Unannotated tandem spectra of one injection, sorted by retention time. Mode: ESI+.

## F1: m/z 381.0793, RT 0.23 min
112.896, 5.1
114.893, 16.2
161.032, 3.2
173.031, 4.7
191.040, 9.7
200.045, 14.8
203.054, 100.0
204.057, 6.1
381.084, 6.0

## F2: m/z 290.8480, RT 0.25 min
97.028, 5.9
109.030, 7.0
112.896, 100.0
114.895, 20.4
116.988, 5.0
119.020, 6.6
127.040, 10.0
128.023, 6.3
134.023, 5.6
140.024, 6.8
146.027, 5.7
155.027, 6.9
158.996, 7.3
161.028, 4.9
164.035, 8.5
170.995, 5.5
179.036, 5.2
182.036, 5.2
191.040, 10.6
200.048, 11.3
219.022, 6.6

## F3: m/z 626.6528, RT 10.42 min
190.904, 8.0
331.954, 3.6
456.986, 4.6
476.997, 4.4
477.993, 4.0
478.993, 5.4
541.009, 15.7
542.013, 6.4
559.026, 7.0
622.034, 6.6
622.911, 3.5
623.033, 100.0
624.036, 56.4
625.030, 5.4

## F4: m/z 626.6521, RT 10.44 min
190.902, 14.1
413.973, 5.4
477.005, 3.9
477.994, 4.8
478.989, 5.5
541.006, 4.8
542.021, 5.2
559.022, 8.4
622.035, 4.6
623.033, 100.0
624.036, 64.6
625.041, 9.0

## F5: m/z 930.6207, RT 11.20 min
258.155, 3.0
533.337, 3.1
928.133, 3.4
928.636, 5.5
930.615, 100.0

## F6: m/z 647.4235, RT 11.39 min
80.950, 5.6
632.751, 5.0
647.424, 100.0

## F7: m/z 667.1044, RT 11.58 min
158.964, 8.0
226.955, 13.4
651.429, 5.9
651.764, 8.8
667.104, 100.0

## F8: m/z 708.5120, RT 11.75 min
158.962, 6.7
439.206, 7.1
495.264, 67.0
496.269, 24.5
497.274, 4.6
551.332, 100.0
552.331, 28.0
553.329, 5.7
607.392, 96.1
608.394, 39.4
609.409, 8.1
663.455, 80.6
664.459, 42.1
665.467, 6.2
686.118, 9.7
706.467, 4.9

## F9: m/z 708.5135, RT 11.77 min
158.967, 5.2
216.920, 4.2
439.203, 20.2
440.207, 6.2
495.267, 73.8
496.271, 25.0
551.331, 91.1
552.333, 34.3
553.332, 9.1
607.392, 100.0
608.398, 38.4
609.394, 9.4
663.454, 84.2
664.457, 40.8
665.472, 6.5
686.783, 5.7
705.475, 4.7
708.506, 9.0

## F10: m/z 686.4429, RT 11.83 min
216.921, 2.9
670.782, 5.9
671.114, 5.1
686.447, 100.0

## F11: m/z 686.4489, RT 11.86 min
158.962, 5.0
216.923, 7.9
417.238, 5.5
686.446, 100.0

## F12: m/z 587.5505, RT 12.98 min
158.965, 1.4
587.550, 100.0

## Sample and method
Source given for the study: food metagenome
Acquired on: maXis
Preparation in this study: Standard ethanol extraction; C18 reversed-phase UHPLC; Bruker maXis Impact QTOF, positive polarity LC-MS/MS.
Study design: Untargeted LC-MS/MS metabolomics of a wide range of fruit, vegetable and other plant foods extracted with ethanol, as part of the Global FoodOmics project. Runs are single food items, with solvent blanks and standard mixes; no treatment comparison is intended.
Sample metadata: method: C18 RP-UHPLC, positive mode, maXis Impact; extract: ethanol
Study: GFOP - Food - Plate20 fruit/veg
